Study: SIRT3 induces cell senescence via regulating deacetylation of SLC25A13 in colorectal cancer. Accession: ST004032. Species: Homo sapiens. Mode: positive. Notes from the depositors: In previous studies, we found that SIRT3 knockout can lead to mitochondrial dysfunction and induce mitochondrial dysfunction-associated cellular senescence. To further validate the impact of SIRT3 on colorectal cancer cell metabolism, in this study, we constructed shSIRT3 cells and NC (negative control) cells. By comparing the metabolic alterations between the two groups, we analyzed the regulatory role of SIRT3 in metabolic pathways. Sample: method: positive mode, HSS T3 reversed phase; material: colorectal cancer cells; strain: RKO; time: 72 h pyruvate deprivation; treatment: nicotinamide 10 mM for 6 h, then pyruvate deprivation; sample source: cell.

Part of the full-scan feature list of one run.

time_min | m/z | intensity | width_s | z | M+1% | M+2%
1.65 | 357.0538 | 3.0e5 | 15 | - | - | -
1.67 | 382.0270 | 4.9e5 | 14 | - | - | -
1.67 | 163.1151 | 3.9e5 | 18 | - | - | -
1.67 | 591.9691 | 3.6e5 | 15 | - | - | -
1.68 | 311.9814 | 1.5e6 | 15 | - | - | -
1.68 | 289.9997 | 1.1e6 | 14 | - | - | -
1.68 | 126.0216 | 9.8e5 | 24 | - | - | -
1.68 | 216.0621 | 6.8e5 | 29 | - | - | -
1.68 | 404.8454 | 4.6e5 | 10 | - | - | -
1.68 | 121.0685 | 4.6e5 | 15 | - | - | -
1.68 | 431.9398 | 4.2e5 | 11 | - | - | -
1.68 | 149.9603 | 4.2e5 | 18 | - | - | -
1.68 | 94.0652 | 3.6e5 | 22 | - | - | -
1.68 | 202.9028 | 3.5e5 | 14 | - | - | -
1.68 | 440.8896 | 3.0e5 | 11 | - | - | -
1.70 | 262.9055 | 3.5e6 | 16 | - | - | -
1.70 | 450.0296 | 1.1e6 | 19 | - | - | -
1.70 | 100.9884 | 4.1e5 | 24 | - | - | -
1.70 | 398.8374 | 3.0e5 | 9 | - | - | -
1.71 | 382.8637 | 1.3e6 | 13 | - | - | -
1.71 | 240.9237 | 9.9e5 | 13 | - | - | -
1.71 | 278.8794 | 5.7e5 | 16 | - | - | -
1.71 | 116.9945 | 5.7e5 | 18 | - | - | -
1.71 | 196.9601 | 4.5e5 | 17 | - | - | -
1.71 | 502.8221 | 4.2e5 | 10 | - | - | -
1.71 | 360.8818 | 3.6e5 | 14 | - | - | -
1.72 | 119.0852 | 5.3e5 | 6 | - | - | -
1.72 | 249.1545 | 4.9e5 | 18 | - | - | -
1.72 | 409.9579 | 4.7e5 | 11 | - | - | -
1.74 | 81.0702 | 4.2e6 | 20 | - | - | -
1.74 | 309.1362 | 4.8e5 | 6 | - | - | -
1.77 | 173.0202 | 4.6e5 | 23 | - | - | -
1.77 | 187.1068 | 3.1e5 | 13 | - | - | -
1.77 | 255.0574 | 3.0e5 | 15 | - | - | -
1.78 | 263.1449 | 1.7e6 | 10 | - | - | -
1.78 | 112.9997 | 3.4e5 | 7 | - | - | -
1.80 | 124.0389 | 1.6e6 | 23 | - | - | -
1.80 | 113.0231 | 8.1e5 | 21 | - | - | -
1.80 | 287.2426 | 3.6e5 | 7 | - | - | -
1.80 | 168.0760 | 3.4e5 | 36 | - | - | -
1.80 | 139.0860 | 3.3e5 | 49 | - | - | -
1.80 | 237.2201 | 3.0e5 | 29 | - | - | -
1.81 | 298.9499 | 1.1e6 | 10 | - | - | -
1.81 | 192.9743 | 3.5e5 | 9 | - | - | -
1.83 | 113.0595 | 7.1e5 | 36 | - | - | -
1.83 | 194.9658 | 4.2e5 | 5 | - | - | -
1.83 | 348.0263 | 3.0e5 | 9 | - | - | -
1.84 | 338.0633 | 1.1e6 | 20 | - | - | -
1.84 | 254.9740 | 8.1e5 | 13 | - | - | -
1.84 | 99.0553 | 5.9e5 | 46 | - | - | -
1.84 | 328.1097 | 5.1e5 | 12 | - | - | -
1.84 | 132.0716 | 4.9e5 | 18 | - | - | -
1.84 | 368.0207 | 4.2e5 | 4 | - | - | -
1.84 | 169.0851 | 3.3e5 | 26 | - | - | -
1.85 | 324.0574 | 4.4e6 | 6 | 1 | 9 | -
1.85 | 335.0621 | 2.6e6 | 6 | 1 | 11 | -
1.85 | 306.1279 | 1.6e6 | 8 | - | - | -
1.85 | 346.0381 | 1.6e6 | 6 | - | - | -
1.85 | 362.9832 | 5.2e5 | 18 | - | - | -
1.85 | 234.9966 | 3.0e5 | 4 | - | - | -
1.87 | 283.1246 | 1.4e6 | 27 | - | - | -
1.87 | 241.0782 | 6.1e5 | 8 | - | - | -
1.87 | 369.2477 | 4.1e5 | 14 | - | - | -
1.87 | 140.9941 | 3.1e5 | 26 | - | - | -
1.88 | 186.9993 | 6.9e5 | 29 | - | - | -
1.88 | 386.0451 | 4.9e5 | 12 | - | - | -
1.88 | 118.0810 | 4.0e5 | 9 | - | - | -
1.88 | 134.0265 | 3.0e5 | 19 | - | - | -
1.90 | 249.1068 | 5.1e6 | 5 | 1 | 9 | -
1.90 | 108.0443 | 1.2e6 | 49 | - | - | -
1.90 | 271.0885 | 8.5e5 | 6 | - | - | -
1.90 | 341.0017 | 5.3e5 | 28 | - | - | -
1.90 | 135.0799 | 4.8e5 | 87 | - | - | -
1.91 | 124.0389 | 1.7e6 | 9 | - | - | -
1.91 | 346.0455 | 4.0e5 | 15 | - | - | -
1.91 | 149.9397 | 3.7e5 | 17 | - | - | -
1.93 | 135.0023 | 2.2e6 | 13 | - | - | -
1.93 | 279.1106 | 5.7e5 | 9 | - | - | -
1.93 | 119.0830 | 5.2e5 | 6 | - | - | -
1.93 | 174.0753 | 3.3e5 | 47 | - | - | -
1.94 | 188.0343 | 2.4e6 | 11 | - | - | -
1.94 | 255.0962 | 1.6e6 | 6 | - | - | -
1.94 | 310.1114 | 8.5e5 | 25 | - | - | -
1.94 | 245.1119 | 6.3e5 | 5 | - | - | -
1.94 | 276.1175 | 4.5e5 | 8 | - | - | -
1.96 | 194.0213 | 3.8e5 | 14 | - | - | -
1.97 | 88.0759 | 2.2e6 | 81 | - | - | -
1.97 | 210.0161 | 4.5e5 | 10 | - | - | -
1.99 | 162.0753 | 4.2e6 | 6 | 1 | 9 | -
1.99 | 186.9801 | 3.8e5 | 12 | - | - | -
1.99 | 259.9364 | 3.2e5 | 19 | - | - | -
2.00 | 101.0032 | 2.6e6 | 8 | - | - | -
2.00 | 150.0379 | 1.0e6 | 36 | - | - | -
2.00 | 109.0283 | 7.8e5 | 84 | - | - | -
2.00 | 331.9571 | 6.3e5 | 17 | - | - | -
2.00 | 167.0808 | 3.5e5 | 28 | - | - | -
2.01 | 149.0455 | 1.2e6 | 36 | - | - | -
2.01 | 129.0541 | 1.2e6 | 50 | - | - | -
2.01 | 194.0473 | 8.3e5 | 8 | - | - | -
2.01 | 652.0488 | 5.8e5 | 9 | - | - | -
2.01 | 119.0852 | 5.8e5 | 14 | - | - | -
2.01 | 228.0619 | 3.2e5 | 4 | - | - | -
2.03 | 153.0593 | 3.5e6 | 5 | - | - | -
2.03 | 191.0476 | 6.5e5 | 6 | - | - | -
2.03 | 269.9574 | 3.8e5 | 9 | - | - | -
2.04 | 277.1016 | 3.3e6 | 5 | 1 | 13 | -
2.04 | 217.0672 | 2.6e6 | 7 | - | - | -
2.04 | 141.0652 | 1.9e6 | 6 | - | - | -
2.04 | 246.1072 | 7.7e5 | 6 | - | - | -
2.04 | 148.0961 | 5.4e5 | 11 | - | - | -
2.04 | 214.0134 | 5.4e5 | 6 | - | - | -
2.04 | 82.0735 | 4.5e5 | 37 | - | - | -
2.04 | 173.0913 | 4.1e5 | 11 | - | - | -
2.04 | 119.0336 | 3.1e5 | 11 | - | - | -
2.06 | 160.1324 | 2.4e6 | 7 | 1 | 10 | -
2.06 | 126.0545 | 2.1e6 | 30 | - | - | -
2.06 | 146.0263 | 1.6e6 | 7 | - | - | -
2.06 | 212.1118 | 5.0e5 | 5 | - | - | -
2.06 | 297.0810 | 3.1e5 | 31 | - | - | -
2.07 | 113.0595 | 8.9e5 | 72 | - | - | -
2.07 | 167.0919 | 8.8e5 | 5 | - | - | -
2.07 | 150.0506 | 5.3e5 | 13 | - | - | -
2.07 | 159.0645 | 4.3e5 | 13 | - | - | -
2.07 | 104.0342 | 3.3e5 | 11 | - | - | -
2.09 | 219.0964 | 1.0e6 | 10 | - | - | -
2.09 | 113.0231 | 1.0e6 | 36 | - | - | -
2.09 | 268.0834 | 4.8e5 | 12 | - | - | -
2.09 | 171.0255 | 4.0e5 | 6 | - | - | -
2.09 | 171.1008 | 3.5e5 | 29 | - | - | -
2.09 | 274.0905 | 3.3e5 | 29 | - | - | -
2.09 | 235.9601 | 3.0e5 | 7 | - | - | -
2.10 | 101.0961 | 4.3e6 | 82 | - | - | -
2.10 | 103.0389 | 3.3e6 | 39 | - | - | -
2.10 | 190.9627 | 1.0e6 | 11 | - | - | -
2.10 | 146.0916 | 8.3e5 | 5 | - | - | -
2.10 | 160.0596 | 7.2e5 | 7 | - | - | -
2.10 | 177.9915 | 6.5e5 | 14 | - | - | -
2.10 | 142.0492 | 6.1e5 | 20 | - | - | -
2.10 | 206.0649 | 5.2e5 | 24 | - | - | -
2.10 | 192.9632 | 4.3e5 | 11 | - | - | -
2.10 | 155.0808 | 3.9e5 | 14 | - | - | -
2.12 | 85.0286 | 4.2e6 | 30 | - | - | -
2.12 | 251.9913 | 2.2e6 | 12 | - | - | -
2.12 | 101.0597 | 1.8e6 | 101 | - | - | -
2.12 | 151.9760 | 1.6e6 | 11 | - | - | -
2.12 | 201.0512 | 1.4e6 | 8 | - | - | -
2.12 | 149.0260 | 1.3e6 | 31 | - | - | -
2.12 | 174.9905 | 9.6e5 | 13 | - | - | -
2.12 | 146.0805 | 9.3e5 | 40 | - | - | -
2.12 | 193.0010 | 8.8e5 | 14 | - | - | -
2.12 | 223.0331 | 8.5e5 | 7 | - | - | -
2.12 | 155.0276 | 5.4e5 | 9 | - | - | -
2.12 | 231.9852 | 4.3e5 | 10 | - | - | -
2.12 | 177.0235 | 3.9e5 | 17 | - | - | -
2.12 | 298.1242 | 3.8e5 | 12 | - | - | -
2.12 | 192.0857 | 3.8e5 | 4 | - | - | -
2.12 | 334.1226 | 3.4e5 | 7 | - | - | -
2.12 | 186.1115 | 3.1e5 | 12 | - | - | -
2.13 | 86.0603 | 2.6e6 | 93 | - | - | -
2.13 | 279.9861 | 2.0e6 | 12 | - | - | -
2.13 | 287.1096 | 1.9e6 | 5 | - | - | -
2.13 | 205.9861 | 1.3e6 | 13 | - | - | -
2.13 | 175.0410 | 8.8e5 | 16 | - | - | -
2.13 | 172.0595 | 8.0e5 | 24 | - | - | -
2.13 | 133.9655 | 7.8e5 | 13 | - | - | -
2.13 | 275.0071 | 6.5e5 | 13 | - | - | -
2.13 | 164.0909 | 6.4e5 | 5 | - | - | -
2.13 | 148.0391 | 6.3e5 | 60 | - | - | -
2.13 | 152.0419 | 3.6e5 | 7 | - | - | -
2.13 | 413.0850 | 3.2e5 | 8 | - | - | -
2.14 | 143.0333 | 3.5e6 | 47 | - | - | -
2.14 | 153.0399 | 2.8e6 | 4 | 1 | 9 | -
2.14 | 99.0441 | 2.4e6 | 61 | - | - | -
2.14 | 234.0960 | 1.7e6 | 12 | - | - | -
2.14 | 114.0547 | 1.6e6 | 281 | - | - | -
2.14 | 152.0482 | 1.5e6 | 8 | - | - | -
2.14 | 90.0915 | 1.0e6 | 117 | - | - | -
2.14 | 179.9706 | 1.0e6 | 16 | - | - | -
2.14 | 123.0437 | 8.9e5 | 59 | - | - | -
2.14 | 152.0473 | 8.2e5 | 11 | - | - | -
2.14 | 230.9813 | 7.9e5 | 23 | - | - | -
2.14 | 161.9602 | 7.5e5 | 19 | - | - | -
2.14 | 140.0700 | 6.9e5 | 47 | - | - | -
2.14 | 186.0865 | 6.8e5 | 7 | - | - | -
2.14 | 189.9549 | 5.3e5 | 20 | - | - | -
2.14 | 154.0492 | 4.4e5 | 46 | - | - | -
2.14 | 250.0121 | 4.3e5 | 17 | - | - | -
2.14 | 230.1124 | 4.3e5 | 11 | - | - | -
2.14 | 225.1837 | 3.7e5 | 14 | - | - | -
2.14 | 277.9705 | 3.6e5 | 18 | - | - | -
2.14 | 124.0753 | 3.3e5 | 33 | - | - | -
2.16 | 189.1224 | 3.8e6 | 7 | - | - | -
2.16 | 115.0387 | 3.2e6 | 256 | - | - | -
2.16 | 207.9654 | 2.5e6 | 19 | - | - | -
2.16 | 301.9816 | 1.5e6 | 12 | - | - | -
2.16 | 346.0075 | 1.4e6 | 9 | 1 | 9 | -
2.16 | 128.0449 | 7.4e5 | 21 | - | - | -
2.16 | 154.0856 | 6.0e5 | 76 | - | - | -
2.16 | 341.0601 | 5.8e5 | 14 | - | - | -
2.16 | 467.9840 | 5.7e5 | 18 | - | - | -
